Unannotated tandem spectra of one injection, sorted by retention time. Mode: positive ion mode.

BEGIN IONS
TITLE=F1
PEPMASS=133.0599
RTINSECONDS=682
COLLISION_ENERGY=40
58.0569 69
86.0517 999
133.0600 127
END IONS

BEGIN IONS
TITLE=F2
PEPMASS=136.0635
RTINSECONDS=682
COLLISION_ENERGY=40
60.0573 65
88.0583 38
89.0554 999
136.0631 128
END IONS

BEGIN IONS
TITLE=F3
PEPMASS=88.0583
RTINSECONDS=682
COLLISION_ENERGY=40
60.0573 999
62.6599 265
END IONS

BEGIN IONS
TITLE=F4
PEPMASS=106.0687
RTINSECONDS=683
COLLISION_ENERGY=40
52.3766 31
52.5796 37
56.5483 33
59.0603 604
69.8114 37
81.1969 30
88.0584 999
89.0424 65
END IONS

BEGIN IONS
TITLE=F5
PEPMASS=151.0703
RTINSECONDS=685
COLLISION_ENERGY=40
58.0569 134
86.0517 999
87.0550 125
104.0620 264
133.0599 269
134.0632 92
151.0703 71
END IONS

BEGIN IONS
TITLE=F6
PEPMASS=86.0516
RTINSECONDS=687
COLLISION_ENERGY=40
56.0504 169
58.0569 211
69.0343 133
71.0736 999
86.0517 340
END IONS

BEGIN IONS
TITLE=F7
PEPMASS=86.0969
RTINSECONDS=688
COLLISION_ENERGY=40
53.0723 213
56.0122 151
71.0737 999
86.0972 742
END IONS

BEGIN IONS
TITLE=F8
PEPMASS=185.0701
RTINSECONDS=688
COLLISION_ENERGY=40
60.0815 126
61.0848 167
71.0736 62
72.0769 249
87.1002 999
98.9846 558
105.1106 38
125.0001 413
126.0034 241
157.0769 40
END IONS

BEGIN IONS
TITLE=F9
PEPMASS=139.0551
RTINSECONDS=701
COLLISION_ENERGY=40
65.0747 255
77.0279 999
92.0467 985
116.9882 246
END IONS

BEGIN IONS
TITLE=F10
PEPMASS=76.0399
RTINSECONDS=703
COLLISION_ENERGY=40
69.8410 135
76.0400 999
END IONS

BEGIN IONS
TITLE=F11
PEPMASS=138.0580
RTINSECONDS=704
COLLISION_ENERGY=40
76.0310 999
91.0499 705
120.0480 137
133.8430 75
END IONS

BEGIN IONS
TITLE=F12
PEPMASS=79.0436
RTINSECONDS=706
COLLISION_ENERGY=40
51.0928 760
56.5301 757
56.5488 999
61.1211 905
62.5917 723
64.2485 955
65.8997 724
71.8979 691
77.2048 817
END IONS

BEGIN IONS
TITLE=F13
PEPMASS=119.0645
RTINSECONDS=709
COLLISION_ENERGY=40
67.3258 741
77.0433 944
88.3561 778
102.0383 736
115.4034 936
119.0647 999
END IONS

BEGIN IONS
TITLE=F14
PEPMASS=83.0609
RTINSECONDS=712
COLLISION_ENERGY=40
51.5632 376
56.5508 408
56.5625 356
58.1321 400
80.7035 464
83.0607 999
END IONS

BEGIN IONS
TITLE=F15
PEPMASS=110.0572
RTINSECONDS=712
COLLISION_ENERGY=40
63.0488 999
83.0607 60
92.0470 126
93.0452 37
END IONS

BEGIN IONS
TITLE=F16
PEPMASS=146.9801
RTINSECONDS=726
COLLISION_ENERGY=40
50.1185 276
63.7729 291
64.9278 572
78.7337 267
90.9433 294
100.5318 335
115.4063 342
123.9643 999
END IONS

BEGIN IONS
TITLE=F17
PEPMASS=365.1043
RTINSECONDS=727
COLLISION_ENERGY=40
133.8504 113
179.7814 126
361.7088 110
365.1037 999
END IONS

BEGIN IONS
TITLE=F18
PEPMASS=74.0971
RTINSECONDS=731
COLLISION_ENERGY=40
59.6022 19
74.0970 999
END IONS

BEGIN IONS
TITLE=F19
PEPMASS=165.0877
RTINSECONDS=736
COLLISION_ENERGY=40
60.0573 46
88.0606 58
89.0685 217
100.0558 109
102.0721 65
118.0794 999
165.0881 350
END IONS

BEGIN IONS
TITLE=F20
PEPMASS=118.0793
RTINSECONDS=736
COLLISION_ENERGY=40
85.9545 429
89.0685 496
100.0564 590
118.0795 999
END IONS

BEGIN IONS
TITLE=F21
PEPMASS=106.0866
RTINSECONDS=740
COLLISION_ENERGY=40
57.6363 762
59.6105 732
69.0434 805
69.8154 884
70.0657 991
78.2703 999
84.7116 954
88.0763 868
END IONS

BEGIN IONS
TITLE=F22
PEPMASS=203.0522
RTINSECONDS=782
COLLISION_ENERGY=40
84.0816 246
112.1123 462
129.1385 578
186.9331 89
203.0522 999
END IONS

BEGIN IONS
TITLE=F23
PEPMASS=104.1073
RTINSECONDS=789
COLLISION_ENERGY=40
58.0658 48
60.0814 405
91.0238 20
104.1073 999
END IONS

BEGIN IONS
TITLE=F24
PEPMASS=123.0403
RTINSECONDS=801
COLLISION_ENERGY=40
63.8995 148
69.1025 163
100.0249 999
118.0353 890
END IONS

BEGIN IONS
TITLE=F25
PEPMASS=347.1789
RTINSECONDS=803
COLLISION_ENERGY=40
59.0084 648
119.1020 635
157.0815 668
182.1454 715
186.9389 734
347.1818 999
END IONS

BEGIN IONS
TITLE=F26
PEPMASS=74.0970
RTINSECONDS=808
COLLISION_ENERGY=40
74.0971 999
END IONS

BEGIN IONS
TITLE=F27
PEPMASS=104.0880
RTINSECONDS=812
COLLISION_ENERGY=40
58.0658 126
59.0735 38
60.0814 999
END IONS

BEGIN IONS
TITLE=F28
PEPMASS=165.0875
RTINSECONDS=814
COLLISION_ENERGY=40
51.9045 38
89.0685 193
100.0558 127
102.0715 75
115.9395 39
118.0792 999
165.0879 338
END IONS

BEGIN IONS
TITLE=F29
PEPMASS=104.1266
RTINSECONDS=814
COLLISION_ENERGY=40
58.0658 138
60.0814 999
94.8772 66
END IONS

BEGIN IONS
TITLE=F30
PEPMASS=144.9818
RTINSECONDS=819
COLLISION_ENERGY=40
58.1984 189
62.9298 582
121.9664 999
129.9415 201
END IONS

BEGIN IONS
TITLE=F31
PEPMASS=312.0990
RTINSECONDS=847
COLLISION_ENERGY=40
63.0584 124
76.0395 195
88.0582 524
135.0662 555
152.8553 120
157.0775 131
177.0320 181
217.1295 999
308.6833 124
END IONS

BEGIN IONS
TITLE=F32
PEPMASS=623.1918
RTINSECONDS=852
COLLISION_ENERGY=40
76.0219 79
85.0400 126
177.0321 197
186.9459 82
235.0203 74
236.0607 307
325.3290 92
355.0724 174
489.1321 305
623.1921 999
END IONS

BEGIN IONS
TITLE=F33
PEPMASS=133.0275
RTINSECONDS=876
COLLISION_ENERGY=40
54.9361 794
61.8082 859
77.9986 848
88.3569 999
93.9431 876
END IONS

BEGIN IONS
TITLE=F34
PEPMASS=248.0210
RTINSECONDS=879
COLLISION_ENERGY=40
58.9117 157
62.1156 170
65.2346 157
68.4041 142
100.5322 247
186.9432 217
214.5206 194
218.3917 999
226.2097 183
END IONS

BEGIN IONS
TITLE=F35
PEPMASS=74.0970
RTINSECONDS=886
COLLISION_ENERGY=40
60.3190 23
63.4808 21
65.2792 20
74.0970 999
END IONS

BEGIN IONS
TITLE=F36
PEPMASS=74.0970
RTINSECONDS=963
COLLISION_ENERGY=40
54.9446 21
62.2439 18
74.0971 999
END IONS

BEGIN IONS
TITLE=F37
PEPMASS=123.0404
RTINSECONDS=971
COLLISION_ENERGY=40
64.8843 125
100.0247 840
118.0352 999
END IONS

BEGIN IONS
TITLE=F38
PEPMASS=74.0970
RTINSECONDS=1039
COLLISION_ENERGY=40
56.4348 19
74.0971 999
END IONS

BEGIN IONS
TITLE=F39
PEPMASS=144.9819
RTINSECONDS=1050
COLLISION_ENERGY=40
61.0070 224
61.7116 265
62.9298 627
69.7865 213
71.3748 269
93.7807 233
119.2775 218
121.9662 999
END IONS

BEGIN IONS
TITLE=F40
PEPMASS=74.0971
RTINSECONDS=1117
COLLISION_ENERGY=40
51.7606 21
52.1453 21
74.0971 999
END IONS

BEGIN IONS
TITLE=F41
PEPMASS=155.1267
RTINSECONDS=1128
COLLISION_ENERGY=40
71.0364 79
90.0952 999
94.1201 85
135.9139 88
137.1040 374
END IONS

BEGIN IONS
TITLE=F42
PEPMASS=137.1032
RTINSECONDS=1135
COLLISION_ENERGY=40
69.8131 86
71.1406 76
71.1460 75
88.3585 139
89.1953 85
90.0951 999
137.1033 325
END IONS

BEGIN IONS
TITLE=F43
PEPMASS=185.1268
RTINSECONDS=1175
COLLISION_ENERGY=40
61.9304 225
64.0507 540
75.0762 999
185.1270 948
END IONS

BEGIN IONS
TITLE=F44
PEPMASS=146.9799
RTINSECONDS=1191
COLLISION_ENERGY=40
64.9280 400
78.0197 202
84.0813 999
123.9645 624
130.0856 339
END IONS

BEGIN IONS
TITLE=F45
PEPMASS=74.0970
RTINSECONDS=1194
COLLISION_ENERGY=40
51.8279 19
51.8664 17
62.6575 20
70.2064 19
71.5084 21
74.0971 999
END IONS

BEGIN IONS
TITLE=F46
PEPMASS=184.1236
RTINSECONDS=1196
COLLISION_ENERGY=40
64.0110 658
74.0730 829
165.1201 786
184.1252 999
END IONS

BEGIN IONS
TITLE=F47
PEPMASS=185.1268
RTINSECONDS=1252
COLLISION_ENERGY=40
64.0507 419
75.0761 953
122.0845 377
134.0306 112
144.1291 120
167.1030 150
185.1271 999
END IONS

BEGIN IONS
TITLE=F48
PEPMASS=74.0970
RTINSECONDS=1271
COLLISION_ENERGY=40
55.4630 21
56.5485 22
74.0970 999
END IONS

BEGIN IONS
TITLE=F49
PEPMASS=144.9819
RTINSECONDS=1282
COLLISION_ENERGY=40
54.6461 161
55.3231 180
62.9297 544
83.2835 174
86.0608 589
89.2205 192
101.7586 211
103.2182 167
121.9660 999
141.2028 199
END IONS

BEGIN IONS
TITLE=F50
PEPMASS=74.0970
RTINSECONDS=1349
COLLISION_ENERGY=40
65.7055 17
74.0970 999
END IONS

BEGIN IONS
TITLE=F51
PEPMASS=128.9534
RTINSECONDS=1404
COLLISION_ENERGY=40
62.0374 194
62.9824 290
81.0582 217
128.9530 999
END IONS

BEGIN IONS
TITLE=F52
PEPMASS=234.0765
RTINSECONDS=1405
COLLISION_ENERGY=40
144.9926 725
182.9424 250
186.9375 325
234.0758 999
END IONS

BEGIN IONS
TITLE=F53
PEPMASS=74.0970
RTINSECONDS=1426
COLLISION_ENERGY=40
55.7703 18
69.2474 22
69.8130 21
74.0971 999
END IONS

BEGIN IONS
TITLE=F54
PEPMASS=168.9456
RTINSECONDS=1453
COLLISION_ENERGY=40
52.5309 91
53.3609 93
56.5485 109
69.3938 106
128.9537 999
142.9124 90
157.0793 113
END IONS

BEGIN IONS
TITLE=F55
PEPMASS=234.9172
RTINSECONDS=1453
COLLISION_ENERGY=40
115.0108 67
128.9534 999
144.9927 75
186.0774 62
226.1985 69
END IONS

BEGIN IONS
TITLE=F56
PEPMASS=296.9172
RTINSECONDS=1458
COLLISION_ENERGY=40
62.9827 148
128.9536 999
133.8468 215
217.0247 454
217.0509 970
226.9894 161
233.9974 201
234.9170 402
END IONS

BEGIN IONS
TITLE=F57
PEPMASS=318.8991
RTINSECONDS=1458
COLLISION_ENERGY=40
128.9536 999
129.0002 36
133.8415 49
216.2383 363
221.1593 34
234.9179 79
274.9100 632
303.9933 44
END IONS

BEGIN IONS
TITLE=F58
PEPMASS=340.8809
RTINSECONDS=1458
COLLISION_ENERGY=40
108.0781 84
128.9536 999
215.0876 684
215.1140 545
340.8804 260
END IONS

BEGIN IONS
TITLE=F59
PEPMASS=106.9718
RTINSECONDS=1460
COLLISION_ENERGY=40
56.2139 803
57.7578 999
END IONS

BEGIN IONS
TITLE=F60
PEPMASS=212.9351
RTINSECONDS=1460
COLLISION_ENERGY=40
88.0762 620
104.0422 461
128.9534 999
END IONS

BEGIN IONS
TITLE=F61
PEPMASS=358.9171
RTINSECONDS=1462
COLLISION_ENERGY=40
128.9535 101
215.0021 999
226.2029 96
234.9162 80
340.8860 85
END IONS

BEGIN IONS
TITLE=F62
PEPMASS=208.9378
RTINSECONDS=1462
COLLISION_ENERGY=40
69.9702 59
128.9536 999
END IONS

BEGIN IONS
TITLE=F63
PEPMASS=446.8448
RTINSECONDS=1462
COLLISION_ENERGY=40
76.0983 55
119.0219 43
128.9535 904
133.8448 53
186.9343 53
340.8806 108
353.4225 65
446.8453 999
END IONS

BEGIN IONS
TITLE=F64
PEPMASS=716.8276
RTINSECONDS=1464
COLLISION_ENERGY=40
128.9537 825
186.9395 77
213.1623 60
214.7711 999
353.4254 79
446.8482 125
486.8397 930
499.8275 342
530.8271 270
628.3187 88
END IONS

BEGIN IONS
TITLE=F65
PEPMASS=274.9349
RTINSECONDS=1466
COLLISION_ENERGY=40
62.9823 62
128.9536 999
161.8563 40
163.1919 32
186.9413 38
234.9173 49
END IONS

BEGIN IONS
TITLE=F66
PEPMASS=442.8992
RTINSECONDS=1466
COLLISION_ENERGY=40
53.3257 100
88.5367 125
91.4913 106
96.3500 101
115.4035 125
123.8614 116
215.6551 366
215.6814 999
221.0655 117
281.6197 114
END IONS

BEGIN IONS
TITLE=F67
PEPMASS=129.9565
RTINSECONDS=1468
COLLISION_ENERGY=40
61.9745 58
62.9824 328
86.0838 56
129.9571 999
END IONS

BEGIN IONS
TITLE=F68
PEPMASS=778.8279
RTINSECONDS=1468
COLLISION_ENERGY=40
128.9538 691
134.9274 75
186.9284 86
222.1054 74
486.8393 999
530.8276 685
END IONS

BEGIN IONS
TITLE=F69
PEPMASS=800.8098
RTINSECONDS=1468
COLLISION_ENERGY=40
128.9536 509
193.9843 43
207.9363 49
237.8540 43
348.1468 45
464.1741 47
552.8102 999
583.7990 63
614.8058 103
710.2705 51
END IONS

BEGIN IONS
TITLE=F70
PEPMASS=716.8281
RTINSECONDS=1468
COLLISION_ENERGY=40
62.9825 100
128.9536 904
138.8786 57
186.9383 56
446.8458 189
476.5462 55
486.8391 999
499.8273 557
530.8311 233
710.4658 102
END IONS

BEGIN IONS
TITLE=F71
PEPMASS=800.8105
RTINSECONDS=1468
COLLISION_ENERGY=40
128.9537 504
133.8465 60
154.0264 47
184.7794 45
397.3842 51
552.8103 999
614.8096 112
685.7468 53
710.5079 75
END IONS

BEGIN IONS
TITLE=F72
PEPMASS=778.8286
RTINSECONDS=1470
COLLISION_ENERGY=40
128.9534 760
157.0771 102
214.9762 191
215.0015 999
226.1884 117
310.9488 82
353.4169 102
446.8452 151
486.8390 826
530.8267 427
END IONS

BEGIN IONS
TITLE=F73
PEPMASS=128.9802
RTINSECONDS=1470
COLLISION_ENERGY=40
61.9745 118
62.9825 999
76.0653 50
END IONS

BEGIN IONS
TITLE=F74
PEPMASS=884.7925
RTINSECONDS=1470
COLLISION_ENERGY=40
91.9269 139
128.9537 999
291.6793 140
592.7961 351
605.7910 355
636.7879 556
701.4316 140
706.3591 169
710.1819 280
710.3073 170
END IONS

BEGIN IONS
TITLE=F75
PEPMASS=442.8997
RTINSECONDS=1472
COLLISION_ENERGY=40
58.9599 752
82.8679 758
99.0041 837
201.1202 945
339.9972 999
END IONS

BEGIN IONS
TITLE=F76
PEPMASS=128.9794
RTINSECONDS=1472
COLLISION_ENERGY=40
56.0151 55
61.9745 147
62.9824 999
END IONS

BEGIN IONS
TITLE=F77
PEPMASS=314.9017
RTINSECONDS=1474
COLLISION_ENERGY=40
120.0878 293
128.9537 999
133.8413 320
145.0175 247
157.0814 256
314.9029 491
END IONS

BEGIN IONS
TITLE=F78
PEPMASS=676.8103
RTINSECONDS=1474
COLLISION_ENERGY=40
62.9824 97
97.9026 37
128.9535 707
130.0984 42
226.1914 48
244.0453 40
342.6840 49
353.4372 51
552.8110 999
585.7614 44
END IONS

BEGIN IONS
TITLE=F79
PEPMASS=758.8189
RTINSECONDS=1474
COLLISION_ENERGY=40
128.9538 999
133.8418 224
279.2483 289
519.8245 337
541.8217 953
657.4478 233
END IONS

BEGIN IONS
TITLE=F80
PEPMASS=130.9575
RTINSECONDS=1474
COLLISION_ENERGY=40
56.9943 873
62.6368 999
63.4256 872
68.7551 952
93.6775 893
98.3934 960
END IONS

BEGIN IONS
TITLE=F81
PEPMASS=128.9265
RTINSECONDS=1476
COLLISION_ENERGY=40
56.6718 50
61.9746 157
62.9824 999
71.1332 54
79.8595 47
84.6393 50
100.5316 57
END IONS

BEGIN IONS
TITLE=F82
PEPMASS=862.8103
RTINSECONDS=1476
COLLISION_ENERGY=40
109.0813 100
128.9537 522
186.9391 123
552.8105 999
614.8099 344
741.7477 113
END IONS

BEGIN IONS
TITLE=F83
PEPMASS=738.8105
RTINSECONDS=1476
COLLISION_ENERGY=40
78.0716 82
128.9536 510
222.8069 79
226.1895 97
552.8108 999
710.4146 163
END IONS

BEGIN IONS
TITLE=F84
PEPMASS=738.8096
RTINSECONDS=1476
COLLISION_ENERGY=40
128.9535 492
133.8424 105
367.0273 91
551.7273 91
552.8084 999
628.3506 110
711.5740 139
711.6940 93
END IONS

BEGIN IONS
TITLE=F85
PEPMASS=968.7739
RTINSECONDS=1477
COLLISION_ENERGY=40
54.0660 200
59.0216 194
93.0491 210
128.9537 715
162.9833 200
195.8640 251
279.2508 206
658.7748 999
711.7194 440
720.7577 221
END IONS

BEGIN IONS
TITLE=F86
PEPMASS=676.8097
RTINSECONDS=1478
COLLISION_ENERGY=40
62.9826 55
128.9536 606
353.4176 38
552.8106 999
628.3143 32
END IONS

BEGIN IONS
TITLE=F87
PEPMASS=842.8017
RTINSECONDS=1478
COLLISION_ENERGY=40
56.8946 230
72.0677 210
80.0077 230
128.9533 999
133.8428 348
186.9368 284
212.1205 235
572.8048 280
594.7956 661
709.7361 513
END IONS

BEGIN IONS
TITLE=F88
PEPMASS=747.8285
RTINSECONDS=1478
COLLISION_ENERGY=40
128.9540 843
133.8423 665
499.8268 999
619.6785 648
END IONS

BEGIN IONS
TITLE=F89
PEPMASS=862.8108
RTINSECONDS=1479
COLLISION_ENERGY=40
128.9534 572
199.8939 135
272.0852 135
497.0937 152
552.8066 999
593.4680 131
614.8094 380
710.2220 231
734.6328 126
END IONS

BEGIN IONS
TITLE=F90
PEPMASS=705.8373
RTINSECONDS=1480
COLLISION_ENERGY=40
59.9261 518
83.9480 676
128.9535 993
172.1717 512
173.9533 505
226.2138 654
466.8414 999
624.1118 609
628.3183 655
END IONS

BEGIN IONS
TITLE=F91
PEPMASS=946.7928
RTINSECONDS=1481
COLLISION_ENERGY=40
73.0754 224
83.0218 230
111.0702 234
128.9538 853
238.7624 218
269.9736 238
279.2570 327
592.8015 662
636.7916 999
706.1360 245
END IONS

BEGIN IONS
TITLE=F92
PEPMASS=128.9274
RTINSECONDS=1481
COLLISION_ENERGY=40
57.9573 67
61.9746 132
62.9824 999
END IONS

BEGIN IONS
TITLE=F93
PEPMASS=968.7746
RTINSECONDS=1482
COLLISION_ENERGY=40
128.9537 876
222.1407 467
330.7746 181
357.3264 204
608.2386 211
628.3054 259
639.4665 209
658.7763 999
776.9333 199
END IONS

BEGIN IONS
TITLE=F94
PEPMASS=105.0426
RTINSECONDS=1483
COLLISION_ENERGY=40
78.2702 999
79.6714 776
86.2272 836
END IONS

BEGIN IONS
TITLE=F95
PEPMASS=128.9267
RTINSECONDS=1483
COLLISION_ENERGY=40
61.9746 100
62.9824 999
END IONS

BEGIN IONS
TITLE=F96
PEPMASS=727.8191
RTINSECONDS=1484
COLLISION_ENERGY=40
62.9824 89
82.8937 85
128.9536 999
133.8438 109
157.0819 117
519.8224 501
541.8167 800
628.3483 143
711.3413 96
711.4607 157
END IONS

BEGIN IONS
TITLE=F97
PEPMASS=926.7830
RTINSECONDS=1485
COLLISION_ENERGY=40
106.9042 219
128.9536 405
133.0030 218
218.8238 999
400.3822 255
461.6736 256
625.7832 600
628.3152 253
884.2617 250
904.8328 243
END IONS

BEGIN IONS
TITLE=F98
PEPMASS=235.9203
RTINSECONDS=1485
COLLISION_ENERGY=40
62.9826 127
80.0506 73
128.9537 851
129.9572 999
END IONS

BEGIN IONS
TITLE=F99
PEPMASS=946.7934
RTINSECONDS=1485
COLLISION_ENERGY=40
67.0973 244
128.9535 864
279.2540 324
592.8014 484
612.1666 320
636.7848 999
710.8709 460
721.3887 309
END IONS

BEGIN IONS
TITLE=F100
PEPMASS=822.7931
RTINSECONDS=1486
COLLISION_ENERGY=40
62.9822 75
128.9535 999
302.2016 84
405.9413 93
497.1820 82
552.8069 218
592.8032 930
605.7920 426
615.5487 97
636.7918 355
END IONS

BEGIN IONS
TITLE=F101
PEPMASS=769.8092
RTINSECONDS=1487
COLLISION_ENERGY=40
88.8733 87
128.9535 713
133.8424 91
214.7580 999
260.1591 110
452.4493 96
458.4369 90
552.8086 740
END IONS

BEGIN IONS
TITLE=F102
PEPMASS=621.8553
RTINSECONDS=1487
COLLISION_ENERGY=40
54.0525 527
128.9535 999
353.4205 814
372.1998 556
413.8625 860
435.8616 735
END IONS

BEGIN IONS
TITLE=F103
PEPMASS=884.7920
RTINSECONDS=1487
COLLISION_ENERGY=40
75.0868 222
128.9537 999
326.8978 232
362.7322 233
592.7985 672
605.7864 629
628.2963 268
636.7908 736
711.0693 345
757.8282 258
END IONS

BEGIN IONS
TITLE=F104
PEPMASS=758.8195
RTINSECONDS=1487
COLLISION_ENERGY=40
128.9538 999
226.1991 262
279.2437 216
353.4391 309
519.8199 533
541.8141 698
710.9880 240
END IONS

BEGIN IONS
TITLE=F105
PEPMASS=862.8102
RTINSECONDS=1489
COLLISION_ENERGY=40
128.9536 457
133.8468 153
332.7644 140
527.8864 148
552.8126 999
614.8090 232
628.3219 185
710.1561 312
END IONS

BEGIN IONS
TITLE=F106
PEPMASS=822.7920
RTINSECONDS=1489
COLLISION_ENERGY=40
128.9536 995
157.0820 180
174.9157 134
440.1090 158
552.8129 286
592.8024 999
605.7897 503
636.7869 313
710.5313 141
710.9018 264
END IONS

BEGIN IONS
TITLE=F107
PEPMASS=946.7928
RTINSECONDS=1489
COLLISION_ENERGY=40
62.9822 381
120.9975 444
128.9538 999
129.0408 430
186.9352 726
458.3123 546
520.9097 434
592.8005 802
636.7953 740
904.7721 588
END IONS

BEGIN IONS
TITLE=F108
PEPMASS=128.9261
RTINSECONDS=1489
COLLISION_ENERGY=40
51.2922 61
61.9746 75
62.9824 999
65.8140 75
71.4334 73
82.1323 63
116.2466 66
END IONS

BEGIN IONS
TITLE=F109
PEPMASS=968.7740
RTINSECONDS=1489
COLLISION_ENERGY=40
128.9535 677
149.0654 275
165.8224 246
268.7540 250
279.2639 311
435.1272 245
461.6522 279
658.7693 999
720.7731 334
915.6650 255
END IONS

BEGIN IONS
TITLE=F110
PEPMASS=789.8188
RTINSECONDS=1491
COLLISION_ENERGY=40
94.8702 493
128.9535 999
133.8379 561
154.0488 465
321.2278 499
386.3480 575
541.8198 570
628.3209 654
711.5900 576
END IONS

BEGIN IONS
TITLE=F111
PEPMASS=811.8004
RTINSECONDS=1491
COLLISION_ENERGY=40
75.0701 319
128.9535 921
157.0751 332
217.2422 350
352.0618 362
572.8112 606
594.7974 999
711.5202 547
END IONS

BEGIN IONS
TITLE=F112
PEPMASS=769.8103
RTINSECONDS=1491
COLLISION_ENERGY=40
50.0488 119
125.0748 93
128.9536 371
133.8455 111
182.0532 97
214.8920 999
214.9184 633
214.9426 100
552.8170 553
END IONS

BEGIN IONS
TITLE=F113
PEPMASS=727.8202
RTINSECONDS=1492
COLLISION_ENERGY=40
128.9532 500
133.8466 64
186.9406 95
214.8159 999
302.8565 57
424.0201 59
476.3822 68
519.8272 335
541.8162 279
613.5679 58
END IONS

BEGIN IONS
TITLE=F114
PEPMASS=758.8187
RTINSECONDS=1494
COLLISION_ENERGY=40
60.9992 312
128.9537 863
152.0167 319
203.8846 311
267.9787 330
512.3904 398
541.8175 999
628.3401 428
710.1188 497
END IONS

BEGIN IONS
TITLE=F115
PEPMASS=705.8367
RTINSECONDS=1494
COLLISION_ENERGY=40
50.0610 72
100.1302 69
214.7708 999
226.1817 92
322.1387 77
466.8413 122
END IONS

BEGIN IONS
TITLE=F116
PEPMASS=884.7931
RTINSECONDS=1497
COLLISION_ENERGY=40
103.9253 552
128.9536 663
133.8455 587
157.0809 775
186.9385 532
245.8876 558
279.2454 644
592.8032 605
636.7954 937
710.5944 999
END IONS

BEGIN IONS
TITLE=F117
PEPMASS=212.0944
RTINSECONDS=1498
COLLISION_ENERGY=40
110.9181 125
157.0791 190
186.9455 166
212.0949 999
END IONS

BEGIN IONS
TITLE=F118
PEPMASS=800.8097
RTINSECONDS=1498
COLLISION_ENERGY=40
51.0668 129
128.9531 443
340.8890 155
524.1528 154
542.5605 168
552.8107 999
711.0489 286
END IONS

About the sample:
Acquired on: Thermo Q Exactive Orbitrap
Preparation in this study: DMEM plus 10% FBS, with or without 0.2 mM hydrogen peroxide for 30 min, frozen, extracted with methanol plus amino acid internal standards, dried, reconstituted. ZIC-pHILIC column, Q Exactive Orbitrap.
This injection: material: DMEM with 10% fetal bovine serum; run type: medium control; chromatography: HILIC; SeQuant ZIC-pHILIC 5um polymer, 150x2.1mm; group: +DON
Title: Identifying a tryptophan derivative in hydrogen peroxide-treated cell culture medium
